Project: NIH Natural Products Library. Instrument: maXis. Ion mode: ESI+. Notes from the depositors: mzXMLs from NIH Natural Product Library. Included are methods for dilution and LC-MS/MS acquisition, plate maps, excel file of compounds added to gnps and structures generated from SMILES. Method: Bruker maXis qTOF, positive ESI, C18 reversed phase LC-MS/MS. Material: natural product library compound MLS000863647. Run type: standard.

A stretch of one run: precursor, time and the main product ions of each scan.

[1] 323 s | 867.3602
'453.1688' '100'
'454.1710' '29'
'455.1724' '11'

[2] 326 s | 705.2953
'167.1547' '8'
'169.0307' '7'
'232.1054' '10'
'245.1308' '10'
'269.0395' '8'
'272.1268' '7'
'284.0313' '9'
'291.1870' '7'
'292.1115' '10'
'303.1225' '7'
'309.0851' '11'
'310.0680' '7'
'350.1359' '10'
'379.0763' '8'
'385.9506' '10'
'428.1229' '8'
'437.1942' '100'
'438.2001' '27'
'439.1880' '9'
'440.1844' '8'
'456.2144' '7'
'479.9867' '8'

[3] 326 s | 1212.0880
'102.8781' '19'
'128.9584' '16'
'165.0590' '22'
'273.1028' '20'
'291.0983' '100'
'292.1088' '16'
'293.1124' '20'
'367.1549' '20'
'456.1761' '18'
'567.2302' '17'
'605.7661' '19'
'607.2316' '20'
'608.2767' '21'
'666.8382' '25'
'743.0696' '16'
'775.7290' '19'
'790.7122' '17'
'844.0046' '16'
'844.8143' '26'
'933.8220' '25'
'966.6133' '16'
'1148.9592' '19'

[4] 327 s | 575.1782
'97.1285' '16'
'138.9119' '14'
'223.9875' '15'
'228.1441' '23'
'247.0603' '14'
'292.1079' '15'
'304.1351' '17'
'304.7046' '18'
'305.1738' '17'
'305.9845' '17'
'307.0742' '100'
'309.0769' '18'
'309.1644' '14'
'325.2170' '14'
'330.1010' '15'
'345.0579' '25'
'371.0128' '21'
'441.1389' '15'
'449.0623' '13'
'478.8055' '23'
'505.3373' '14'
'524.9963' '20'

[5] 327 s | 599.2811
'120.0454' '30'
'120.0800' '34'
'135.0128' '38'
'146.0608' '66'
'147.0649' '36'
'177.9909' '28'
'222.9878' '26'
'233.1131' '28'
'253.9717' '28'
'265.1339' '29'
'291.1053' '24'
'293.1314' '100'
'294.1354' '38'
'303.0531' '28'
'320.7958' '34'
'322.1248' '35'
'333.2013' '29'
'353.0787' '26'
'406.2155' '26'
'411.1667' '31'
'595.3914' '27'
'596.1201' '30'

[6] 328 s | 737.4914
'139.9743' '6'
'299.9257' '6'
'313.0084' '8'
'371.1702' '9'
'372.1717' '6'
'374.8303' '6'
'386.8857' '7'
'390.2480' '6'
'390.6845' '7'
'412.8555' '10'
'425.1712' '9'
'435.1815' '9'
'467.1536' '6'
'467.7991' '8'
'513.9599' '6'
'546.1837' '6'
'547.0864' '8'
'565.1182' '6'
'575.8951' '6'
'634.2453' '6'
'684.6043' '6'
'737.5005' '100'

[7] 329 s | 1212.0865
'121.0113' '14'
'161.8579' '17'
'242.9358' '16'
'291.1023' '100'
'292.0993' '53'
'293.1090' '31'
'329.2315' '13'
'406.2419' '23'
'441.1266' '21'
'447.1456' '20'
'632.0818' '14'
'739.1469' '17'
'800.2383' '16'
'815.8417' '19'
'851.1607' '15'
'875.8703' '15'
'896.7089' '19'
'943.9944' '21'
'968.1733' '18'
'1030.9324' '17'
'1146.7139' '19'
'1167.9062' '14'

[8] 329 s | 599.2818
'120.0832' '51'
'127.8780' '28'
'146.0650' '30'
'208.9385' '35'
'219.9903' '28'
'237.0467' '36'
'247.1730' '37'
'264.9062' '36'
'265.0131' '34'
'265.1329' '37'
'292.1149' '34'
'293.1252' '100'
'293.8455' '30'
'321.1291' '37'
'333.1615' '32'
'343.1493' '32'
'351.0660' '30'
'461.2061' '46'
'537.2940' '33'
'583.3221' '40'
'595.1343' '31'
'595.1829' '28'

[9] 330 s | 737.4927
'133.0818' '6'
'231.1241' '5'
'339.2231' '5'
'350.8722' '6'
'408.8577' '4'
'428.0490' '4'
'439.1891' '4'
'443.9025' '5'
'493.8781' '4'
'500.5929' '6'
'521.8047' '4'
'535.9985' '6'
'539.9270' '4'
'565.1514' '5'
'584.3658' '4'
'598.8936' '6'
'634.9324' '5'
'643.8351' '4'
'689.8271' '4'
'708.7159' '4'
'735.0566' '4'
'737.5009' '100'

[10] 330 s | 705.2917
'224.1158' '29'
'225.1778' '41'
'231.0212' '32'
'243.9513' '29'
'266.0914' '30'
'305.1115' '35'
'333.0925' '83'
'395.9106' '34'
'400.1751' '49'
'437.1899' '32'
'438.2053' '40'
'445.1849' '36'
'446.1662' '100'
'447.1900' '38'
'484.1470' '32'
'514.2441' '47'
'559.2482' '30'
'560.2656' '47'
'561.2593' '37'
'582.2459' '32'
'586.4606' '33'
'669.7557' '30'

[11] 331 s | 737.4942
'107.9662' '5'
'123.9429' '6'
'135.0002' '6'
'213.0959' '4'
'266.9151' '5'
'289.0646' '5'
'323.0921' '4'
'375.3575' '4'
'427.1021' '4'
'437.2015' '5'
'515.7932' '5'
'518.0784' '5'
'524.6361' '4'
'552.7101' '6'
'561.4051' '5'
'570.3914' '5'
'592.8300' '5'
'598.1725' '4'
'619.4307' '5'
'674.2542' '5'
'725.9275' '5'
'737.5019' '100'

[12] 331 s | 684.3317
'155.0238' '6'
'163.0538' '7'
'163.0933' '8'
'199.1798' '10'
'222.0941' '9'
'227.1831' '8'
'232.1357' '6'
'259.1232' '7'
'261.1552' '6'
'264.9482' '7'
'265.0992' '88'
'265.1491' '6'
'266.1029' '25'
'279.1790' '6'
'291.9719' '6'
'293.0940' '100'
'294.0966' '36'
'295.1010' '9'
'367.0518' '5'
'371.1662' '6'
'406.1733' '8'
'408.1882' '6'

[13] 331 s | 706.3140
'124.1424' '9'
'198.1827' '9'
'223.1929' '8'
'293.0680' '9'
'320.2471' '9'
'333.0820' '26'
'334.0844' '9'
'400.1624' '23'
'401.1695' '9'
'407.1407' '10'
'438.1924' '14'
'446.1719' '40'
'447.1685' '24'
'513.2495' '29'
'516.1775' '11'
'542.2340' '12'
'558.2731' '15'
'559.2522' '100'
'560.2585' '28'
'670.0437' '10'
'696.9227' '10'
'706.3177' '79'

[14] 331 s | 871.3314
'103.0861' '17'
'128.0626' '17'
'143.0849' '67'
'160.1147' '40'
'169.1108' '17'
'186.1057' '16'
'187.1008' '32'
'201.1118' '28'
'231.0691' '34'
'260.0949' '17'
'272.0906' '18'
'288.1382' '17'
'351.0994' '17'
'362.1591' '19'
'377.4388' '18'
'390.1690' '100'
'391.1751' '21'
'395.2967' '20'
'430.9235' '19'
'436.1706' '91'
'437.1808' '72'
'629.2525' '20'

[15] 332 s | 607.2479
'202.9178' '3'
'228.2764' '4'
'236.9731' '3'
'270.9001' '5'
'287.0777' '4'
'294.1047' '4'
'303.1086' '3'
'309.1433' '3'
'315.1613' '6'
'316.1693' '5'
'379.1614' '4'
'393.9959' '4'
'411.0738' '4'
'436.8770' '4'
'445.2160' '4'
'453.1543' '3'
'473.1427' '8'
'501.1760' '5'
'522.2546' '4'
'532.5019' '4'
'563.0568' '3'
'607.2523' '100'

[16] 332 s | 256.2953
'95.0507' '63'
'139.0503' '59'
'143.8746' '100'
'153.0575' '71'
'185.0077' '43'
'194.0825' '34'
'198.1855' '71'
'235.9386' '57'
'239.0611' '77'

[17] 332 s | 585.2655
'103.0542' '5'
'120.0794' '9'
'146.0244' '11'
'163.0527' '7'
'180.1005' '6'
'265.0983' '100'
'265.1464' '4'
'266.1008' '22'
'293.0919' '23'
'294.0944' '12'

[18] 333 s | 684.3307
'138.0710' '15'
'200.9972' '15'
'207.1097' '18'
'265.0974' '100'
'266.1065' '16'
'292.0636' '14'
'293.0919' '65'
'304.2981' '13'
'312.0967' '14'
'343.0494' '15'
'345.0336' '15'
'357.0479' '23'
'375.0797' '15'
'393.0854' '27'
'430.0066' '18'
'494.1207' '19'
'504.0717' '14'
'519.8828' '13'
'528.1316' '14'
'604.7911' '15'
'607.2605' '17'
'657.1642' '21'

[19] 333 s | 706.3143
'96.8639' '12'
'125.9652' '12'
'205.0611' '13'
'247.0914' '11'
'267.0840' '11'
'299.7014' '11'
'303.1118' '13'
'315.0833' '10'
'317.3451' '12'
'332.0976' '10'
'333.0842' '17'
'357.0577' '16'
'367.1927' '11'
'390.1257' '11'
'405.1314' '100'
'406.1337' '20'
'407.1419' '18'
'438.1953' '16'
'446.1691' '30'
'513.2492' '21'
'559.2554' '16'
'706.3188' '24'

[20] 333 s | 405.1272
'97.0520' '36'
'131.0460' '43'
'137.9213' '51'
'146.0230' '41'
'164.9617' '46'
'194.9930' '41'
'206.8835' '34'
'218.9286' '44'
'265.1024' '100'
'266.0994' '64'
'273.1091' '36'
'279.0584' '41'
'281.0068' '36'
'299.0127' '56'
'304.0724' '45'
'307.0489' '44'
'312.1987' '39'
'324.0406' '40'
'332.9904' '45'
'340.0626' '35'
'365.0030' '37'
'403.1425' '36'

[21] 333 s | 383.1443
'131.0512' '13'
'132.0504' '7'
'142.0232' '7'
'149.0191' '6'
'151.0352' '6'
'154.0316' '7'
'166.9959' '8'
'182.0217' '42'
'182.0524' '6'
'183.0264' '7'
'185.1240' '6'
'196.8930' '6'
'197.0427' '100'
'198.0482' '8'
'209.0505' '8'
'225.0580' '6'
'234.0831' '7'
'249.1889' '6'
'286.2526' '7'
'299.0192' '7'
'357.0539' '10'
'362.0279' '6'

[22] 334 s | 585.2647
'120.0813' '4'
'146.0243' '10'
'180.1019' '6'
'265.0989' '100'
'266.1006' '18'
'293.0936' '32'
'294.0981' '7'

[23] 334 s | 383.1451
'95.9610' '7'
'97.9442' '7'
'100.9171' '7'
'115.0928' '8'
'131.0443' '7'
'151.0352' '9'
'159.9994' '11'
'167.0161' '8'
'167.0851' '8'
'182.0210' '58'
'184.0289' '7'
'185.0036' '7'
'197.0457' '100'
'198.0496' '8'
'226.2210' '8'
'239.0733' '8'
'241.0747' '8'
'301.1086' '9'
'302.1042' '11'
'303.1118' '7'
'330.0623' '7'
'345.0688' '9'

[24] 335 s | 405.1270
'109.0670' '26'
'220.0727' '28'
'222.9193' '36'
'225.8858' '29'
'229.9362' '32'
'230.0815' '30'
'230.9755' '33'
'235.0924' '30'
'249.9592' '35'
'258.0825' '28'
'258.0898' '34'
'273.1053' '93'
'274.1062' '100'
'275.1230' '31'
'291.1096' '33'
'302.0974' '26'
'305.9286' '28'
'319.1046' '33'
'321.1201' '28'
'357.8968' '29'
'390.1099' '30'
'403.1784' '26'

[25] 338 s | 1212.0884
'231.0617' '22'
'250.1734' '19'
'251.1691' '22'
'257.2970' '18'
'276.3421' '19'
'291.1002' '100'
'346.9979' '30'
'386.1342' '32'
'387.9314' '19'
'427.2130' '21'
'434.4508' '27'
'443.0428' '24'
'507.8234' '20'
'558.2216' '17'
'589.1332' '19'
'645.1027' '24'
'655.2984' '22'
'669.7963' '19'
'820.8629' '25'
'824.3736' '24'
'926.8826' '20'
'944.9724' '17'

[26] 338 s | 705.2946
'133.0610' '20'
'135.0798' '19'
'136.9484' '16'
'151.0821' '24'
'254.8764' '15'
'291.0988' '38'
'293.0611' '23'
'323.1564' '21'
'324.8725' '17'
'343.0348' '16'
'345.0283' '17'
'348.8838' '17'
'371.0012' '17'
'374.1322' '16'
'404.3063' '15'
'420.8931' '17'
'435.1777' '16'
'436.0577' '17'
'437.1943' '100'
'437.2555' '17'
'438.1960' '55'
'560.2172' '17'

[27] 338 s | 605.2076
'95.0216' '39'
'126.9725' '35'
'150.0242' '46'
'156.9527' '39'
'158.9639' '36'
'199.0887' '38'
'207.0124' '38'
'251.9267' '40'
'286.1011' '42'
'315.1740' '48'
'334.1354' '35'
'334.1647' '39'
'335.2170' '33'
'337.0123' '32'
'337.1012' '100'
'338.1093' '61'
'345.1022' '33'
'355.0935' '39'
'358.4431' '32'
'370.0626' '34'
'415.2366' '32'
'432.8054' '39'

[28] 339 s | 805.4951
'131.0552' '25'
'165.0563' '24'
'210.0095' '21'
'244.9780' '27'
'269.1177' '24'
'272.9908' '24'
'291.1015' '27'
'317.3472' '28'
'374.7214' '29'
'455.9463' '27'
'480.8545' '31'
'481.4352' '21'
'499.2040' '22'
'509.8303' '22'
'537.2521' '20'
'537.3896' '100'
'538.3964' '69'
'548.8751' '20'
'549.0709' '34'
'588.9932' '24'
'643.1125' '24'
'803.4219' '22'

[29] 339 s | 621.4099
'132.9945' '34'
'134.9480' '33'
'168.1855' '40'
'168.2087' '41'
'193.0220' '34'
'211.0294' '31'
'240.0098' '44'
'246.0566' '31'
'272.0052' '50'
'279.0253' '32'
'297.0457' '38'
'311.0780' '32'
'312.0617' '39'
'338.0398' '32'
'353.0755' '46'
'353.2325' '38'
'354.0839' '58'
'356.0515' '40'
'371.0802' '100'
'373.0819' '31'
'389.1005' '37'
'621.4110' '36'

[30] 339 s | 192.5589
'103.0477' '36'
'115.0587' '44'
'124.0050' '42'
'141.0335' '60'
'152.0594' '47'
'153.0796' '44'
'160.1128' '45'
'163.0577' '66'
'165.0679' '100'
'166.0243' '47'
'166.0787' '49'
'168.0513' '29'
'181.0629' '49'
'182.0767' '34'
'189.9895' '52'

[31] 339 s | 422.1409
'131.0507' '39'
'152.1429' '40'
'165.0641' '38'
'174.8030' '36'
'205.1953' '48'
'223.0354' '59'
'228.1021' '37'
'235.1872' '39'
'250.0224' '36'
'251.2324' '43'
'253.0844' '55'
'260.0725' '38'
'268.1076' '57'
'269.1199' '41'
'281.0404' '50'
'281.0838' '100'
'288.0938' '46'
'289.0859' '57'
'293.0560' '40'
'309.0630' '36'
'311.0560' '38'
'363.2562' '37'

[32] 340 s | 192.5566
'102.0541' '46'
'119.0466' '20'
'131.0458' '39'
'139.0527' '46'
'140.9509' '43'
'141.0761' '39'
'143.0236' '94'
'145.8942' '50'
'148.0150' '48'
'151.0231' '44'
'152.0603' '36'
'153.0748' '35'
'154.0218' '39'
'158.0269' '29'
'161.0385' '36'
'164.0250' '100'
'165.0672' '38'
'173.0444' '51'
'182.0526' '41'

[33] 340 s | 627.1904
'133.9857' '11'
'153.0625' '13'
'227.1322' '16'
'237.0773' '11'
'279.2316' '14'
'283.0225' '14'
'288.9362' '15'
'291.0977' '100'
'291.1301' '17'
'291.1937' '13'
'292.1089' '34'
'293.1124' '17'
'320.8815' '15'
'343.9830' '12'
'346.0125' '17'
'346.0570' '13'
'359.1521' '11'
'362.0396' '14'
'375.0993' '16'
'379.0569' '16'
'442.2014' '12'
'507.2498' '15'

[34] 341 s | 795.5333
'263.0598' '7'
'343.1237' '8'
'357.1560' '7'
'359.1334' '6'
'376.8709' '6'
'401.0757' '9'
'414.9532' '7'
'459.7499' '8'
'498.8933' '8'
'525.3708' '7'
'526.8819' '8'
'626.8190' '7'
'662.1390' '6'
'684.0475' '7'
'728.4507' '7'
'729.9125' '10'
'748.1351' '7'
'768.3743' '7'
'777.5154' '9'
'793.3788' '9'
'793.5975' '8'
'795.5450' '100'

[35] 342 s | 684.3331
'146.0217' '13'
'155.0884' '13'
'199.1890' '13'
'214.0356' '13'
'230.9245' '12'
'241.1090' '12'
'265.0975' '100'
'265.9667' '11'
'266.0970' '23'
'267.0974' '11'
'274.1202' '12'
'293.0933' '57'
'294.0939' '23'
'295.1162' '16'
'343.1183' '12'
'356.8814' '11'
'370.8598' '11'
'404.2188' '12'
'407.1674' '20'
'420.2977' '14'
'477.4481' '12'
'482.1478' '13'

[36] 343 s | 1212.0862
'113.1453' '22'
'226.9431' '20'
'259.1328' '14'
'291.1006' '100'
'292.1096' '31'
'293.1080' '17'
'309.1118' '18'
'426.8306' '17'
'457.0179' '18'
'474.2392' '18'
'477.0911' '14'
'617.3773' '13'
'639.0760' '16'
'641.7757' '18'
'663.0399' '14'
'696.0770' '15'
'788.0892' '15'
'894.1830' '18'
'1010.1220' '16'
'1048.3353' '17'
'1130.5280' '14'
'1163.2373' '13'

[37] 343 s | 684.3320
'215.1141' '35'
'223.1096' '53'
'234.1749' '42'
'262.9563' '33'
'264.9384' '37'
'265.0979' '25'
'293.0958' '100'
'305.0521' '39'
'315.1987' '29'
'325.9029' '31'
'329.2349' '27'
'343.1291' '38'
'359.0953' '38'
'364.0493' '28'
'370.8441' '39'
'413.2694' '34'
'448.8134' '26'
'519.8239' '33'
'549.0663' '27'
'559.0920' '37'
'648.3674' '28'
'682.4609' '30'

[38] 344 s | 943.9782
'107.9682' '32'
'138.9095' '59'
'158.9638' '35'
'293.1734' '28'
'331.9960' '36'
'332.8851' '25'
'337.7323' '39'
'373.1817' '26'
'379.1766' '28'
'437.1929' '40'
'474.8372' '37'
'496.0958' '30'
'530.8539' '29'
'567.8120' '26'
'570.1296' '27'
'639.2166' '61'
'645.2388' '28'
'649.7006' '30'
'663.2343' '26'
'697.7947' '53'
'780.0024' '37'
'943.9896' '100'

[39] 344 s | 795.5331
'281.9284' '14'
'327.0967' '7'
'343.1452' '7'
'409.9041' '7'
'429.9116' '9'
'437.1862' '9'
'451.1818' '9'
'519.8463' '7'
'529.1174' '9'
'530.9594' '10'
'548.6137' '8'
'564.3276' '10'
'568.1543' '7'
'575.2211' '13'
'610.0740' '8'
'629.6715' '11'
'654.7021' '8'
'682.0021' '8'
'713.4277' '9'
'730.9764' '8'
'781.6875' '9'
'795.5411' '100'

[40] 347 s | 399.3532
'105.9613' '5'
'117.0894' '25'
'133.9926' '19'
'143.0879' '24'
'194.8875' '19'
'205.0670' '17'
'223.1722' '19'
'248.9410' '22'
'276.8454' '17'
'283.2704' '14'
'283.2938' '15'
'285.2435' '21'
'296.2941' '100'
'297.2980' '26'
'310.0680' '24'
'329.2026' '25'
'331.2207' '23'
'368.8539' '12'
'397.3255' '14'

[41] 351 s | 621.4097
'122.1613' '14'
'122.9545' '29'
'132.8247' '19'
'172.8820' '21'
'271.9101' '25'
'288.9158' '15'
'290.1621' '17'
'292.8739' '22'
'309.0944' '18'
'309.1889' '15'
'344.6736' '15'
'391.2865' '14'
'394.7904' '21'
'398.9020' '33'
'460.5052' '19'
'467.8764' '24'
'507.0076' '19'
'576.7405' '19'
'579.3485' '23'
'619.3912' '18'
'619.6834' '16'
'621.4158' '100'

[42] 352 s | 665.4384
'179.9666' '40'
'209.9091' '38'
'228.8843' '54'
'268.9284' '33'
'310.8640' '29'
'314.7679' '23'
'315.9378' '43'
'324.9587' '44'
'365.8136' '38'
'392.8905' '26'
'394.8537' '37'
'395.3047' '41'
'396.8336' '23'
'460.2618' '37'
'474.7812' '26'
'490.7644' '53'
'493.0908' '31'
'551.3167' '29'
'579.1329' '49'
'648.6717' '28'
'654.7791' '24'
'665.4431' '100'

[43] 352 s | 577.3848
'124.9642' '87'
'135.0011' '56'
'135.9532' '53'
'140.0825' '65'
'163.0779' '53'
'164.9207' '56'
'194.9401' '47'
'224.8132' '40'
'227.0060' '50'
'244.2090' '100'
'264.8573' '55'
'264.9286' '68'
'283.0792' '53'
'302.8450' '61'
'365.1209' '55'
'366.1598' '55'
'366.3807' '40'
'382.7545' '48'
'410.2064' '45'
'490.3188' '63'
'574.2430' '68'
'575.3961' '55'

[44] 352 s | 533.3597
'143.0166' '18'
'177.1315' '17'
'207.0495' '10'
'213.0115' '15'
'246.8912' '12'
'249.1794' '13'
'295.3311' '15'
'317.6843' '22'
'320.8776' '13'
'369.7830' '15'
'372.2864' '16'
'384.0288' '18'
'392.4721' '16'
'417.8320' '16'
'449.2054' '11'
'460.1034' '15'
'489.0503' '11'
'509.5649' '9'
'513.2286' '18'
'530.9641' '11'
'531.3952' '14'
'533.3662' '100'

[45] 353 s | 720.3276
'205.9256' '39'
'318.8517' '32'
'343.1194' '28'
'344.2079' '30'
'354.1302' '34'
'357.1554' '28'
'358.1265' '34'
'379.8474' '33'
'424.1945' '32'
'427.1923' '46'
'446.1692' '30'
'456.9454' '28'
'468.8452' '42'
'543.0988' '39'
'553.4914' '27'
'558.3086' '35'
'586.2429' '35'
'593.2124' '32'
'612.1454' '35'
'648.6813' '35'
'718.4923' '32'
'720.3274' '100'

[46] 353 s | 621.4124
'99.0444' '25'
'189.1714' '3'
'274.9838' '26'
'326.9491' '18'
'338.8854' '30'
'389.8702' '18'
'400.9355' '9'
'445.8035' '21'
'450.2480' '16'
'471.1363' '20'
'476.8604' '17'
'479.1449' '16'
'537.4000' '16'
'554.9626' '32'
'559.1246' '23'
'563.7604' '13'
'577.8400' '3'
'610.7427' '19'
'611.9139' '21'
'616.2147' '25'
'621.4172' '100'

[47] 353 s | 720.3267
'133.9764' '45'
'182.0875' '47'
'209.9350' '46'
'226.9591' '48'
'228.0630' '50'
'232.2904' '57'
'277.9426' '45'
'294.2037' '49'
'315.1801' '52'
'331.9346' '51'
'417.9137' '52'
'423.4696' '48'
'428.2513' '98'
'429.2503' '48'
'513.2548' '100'
'514.2527' '62'
'516.6887' '61'
'562.8774' '51'
'586.2277' '62'
'607.0206' '50'
'660.2877' '53'
'703.6592' '60'

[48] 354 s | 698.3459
'120.0817' '19'
'146.0244' '18'
'146.9346' '15'
'180.0921' '16'
'180.1098' '26'
'253.0685' '18'
'264.1357' '21'
'265.0973' '100'
'266.0998' '18'
'293.0966' '48'
'294.0989' '28'
'311.2817' '16'
'357.9422' '17'
'369.1405' '15'
'406.1768' '18'
'413.2599' '16'
'422.9128' '15'
'459.7623' '15'
'464.9277' '15'
'469.1559' '19'
'557.7892' '17'
'627.2372' '17'

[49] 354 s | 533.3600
'95.0158' '87'
'105.0005' '93'
'121.0835' '45'
'133.9833' '82'
'135.0012' '69'
'155.0040' '62'
'189.0388' '60'
'214.1228' '100'
'226.8682' '89'
'243.1281' '64'
'263.8802' '56'
'274.9180' '75'
'295.8515' '53'
'322.2090' '44'
'342.0587' '42'
'374.7986' '56'
'411.9258' '64'
'449.0708' '67'
'464.6531' '31'
'531.3222' '35'

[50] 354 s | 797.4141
'156.0688' '44'
'156.9553' '56'
'233.1983' '41'
'265.0970' '100'
'270.9821' '55'
'271.1492' '52'
'293.0977' '60'
'348.1037' '49'
'349.8847' '40'
'371.1624' '46'
'397.1310' '75'
'406.1725' '100'
'407.1810' '73'
'412.8837' '64'
'447.7601' '41'
'489.8124' '41'
'586.7301' '39'
'591.2755' '41'
'594.2070' '58'
'597.8708' '46'
'793.5264' '58'
'795.5302' '40'

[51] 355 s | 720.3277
'125.0670' '26'
'232.0234' '43'
'256.1044' '30'
'369.1557' '39'
'372.8283' '30'
'379.1730' '27'
'390.8653' '31'
'395.8785' '33'
'400.1709' '26'
'414.8311' '36'
'426.0989' '36'
'428.2451' '30'
'429.2642' '30'
'434.9321' '25'
'538.3783' '24'
'566.1449' '24'
'586.2282' '37'
'608.2371' '39'
'649.4879' '31'
'680.5895' '29'
'717.9539' '24'
'720.3317' '100'

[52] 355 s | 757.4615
'158.9639' '19'
'171.0654' '14'
'254.9368' '13'
'282.0321' '14'
'287.1356' '15'
'304.1177' '15'
'357.2007' '14'
'399.1364' '12'
'409.0867' '11'
'435.2144' '14'
'465.1851' '12'
'523.2556' '13'
'523.7793' '11'
'572.7847' '11'
'575.7513' '10'
'645.3403' '11'
'692.2280' '12'
'726.4208' '15'
'739.2601' '14'
'744.3339' '17'
'755.3004' '11'
'757.4615' '100'

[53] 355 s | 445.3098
'168.9814' '33'
'237.1171' '22'
'238.1203' '32'
'299.9738' '4'
'326.0251' '27'
'330.8512' '19'
'345.1022' '22'
'361.1462' '35'
'379.1497' '18'
'401.1470' '32'
'405.1913' '40'
'440.8838' '17'
'445.3113' '100'

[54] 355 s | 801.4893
'133.0909' '100'
'135.0035' '80'
'142.0636' '75'
'207.1499' '80'
'293.1156' '72'
'294.0944' '74'
'334.7835' '57'
'360.2088' '67'
'371.1508' '57'
'372.0102' '62'
'394.7547' '80'
'406.1774' '56'
'417.8078' '84'
'435.2186' '67'
'522.6866' '61'
'537.3997' '69'
'537.4320' '69'
'579.5309' '62'
'591.1349' '62'
'593.4163' '80'
'608.8018' '59'
'797.7961' '62'

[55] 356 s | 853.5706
'107.9662' '65'
'156.9901' '94'
'158.9689' '78'
'288.9157' '83'
'365.1780' '57'
'369.1366' '54'
'371.1891' '85'
'408.2056' '59'
'446.8885' '59'
'453.1669' '59'
'456.1631' '100'
'516.8423' '78'
'530.2949' '63'
'554.9911' '57'
'571.2281' '70'
'624.7471' '63'
'634.2950' '57'
'675.9969' '59'
'752.0426' '63'
'808.0062' '83'
'809.2545' '70'
'842.2934' '56'

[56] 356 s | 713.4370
'107.9806' '11'
'117.0872' '14'
'137.0952' '16'
'156.0887' '15'
'162.0199' '13'
'169.0953' '12'
'200.0954' '14'
'223.0948' '12'
'238.9441' '16'
'248.0091' '18'
'266.1677' '12'
'287.1491' '16'
'301.2368' '14'
'371.1623' '13'
'395.1740' '12'
'430.3040' '17'
'447.2800' '14'
'561.7918' '11'
'582.2460' '12'
'618.9056' '13'
'683.0269' '12'
'713.4445' '100'

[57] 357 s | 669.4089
'128.9561' '88'
'142.0517' '98'
'200.1066' '74'
'215.0849' '78'
'232.1084' '66'
'246.1101' '62'
'259.1091' '86'
'287.1423' '62'
'320.1758' '100'
'325.1488' '64'
'369.1558' '64'
'413.7576' '79'
'418.3409' '74'
'420.2212' '72'
'423.2361' '67'
'439.2138' '71'
'464.2498' '76'
'556.6851' '81'
'558.3110' '76'
'609.2831' '64'
'622.1183' '93'
'624.2200' '66'

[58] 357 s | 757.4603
'220.9328' '24'
'264.9287' '20'
'303.1432' '15'
'329.1880' '25'
'331.9885' '22'
'336.2892' '20'
'348.9440' '20'
'371.1584' '17'
'373.1704' '13'
'377.0522' '22'
'407.1812' '18'
'414.8109' '20'
'437.7593' '19'
'462.8443' '17'
'539.0204' '33'
'539.1129' '24'
'622.1431' '23'
'626.6241' '18'
'679.3439' '21'
'708.8954' '16'
'755.2827' '20'
'757.4705' '100'

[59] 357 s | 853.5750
'158.9664' '80'
'218.0402' '72'
'272.0872' '85'
'291.1053' '96'
'357.7840' '87'
'368.8996' '78'
'370.9821' '98'
'371.1623' '72'
'382.0074' '91'
'385.9973' '76'
'471.8324' '87'
'473.3770' '74'
'492.7725' '85'
'537.3906' '94'
'595.9597' '94'
'686.8815' '100'
'688.6875' '72'
'731.7950' '83'
'758.4750' '74'
'771.1068' '80'
'849.0479' '87'
'851.0556' '74'

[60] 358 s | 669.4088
'127.0398' '7'
'128.9538' '7'
'155.0684' '18'
'226.9552' '7'
'243.1156' '9'
'246.1227' '7'
'259.1104' '11'
'276.1305' '7'
'301.7552' '7'
'331.1755' '11'
'354.3065' '7'
'419.2078' '8'
'435.2145' '7'
'441.3396' '9'
'447.6674' '8'
'485.2772' '10'
'518.8307' '7'
'539.5521' '7'
'553.4357' '8'
'569.7357' '7'
'571.6042' '8'
'669.4144' '100'
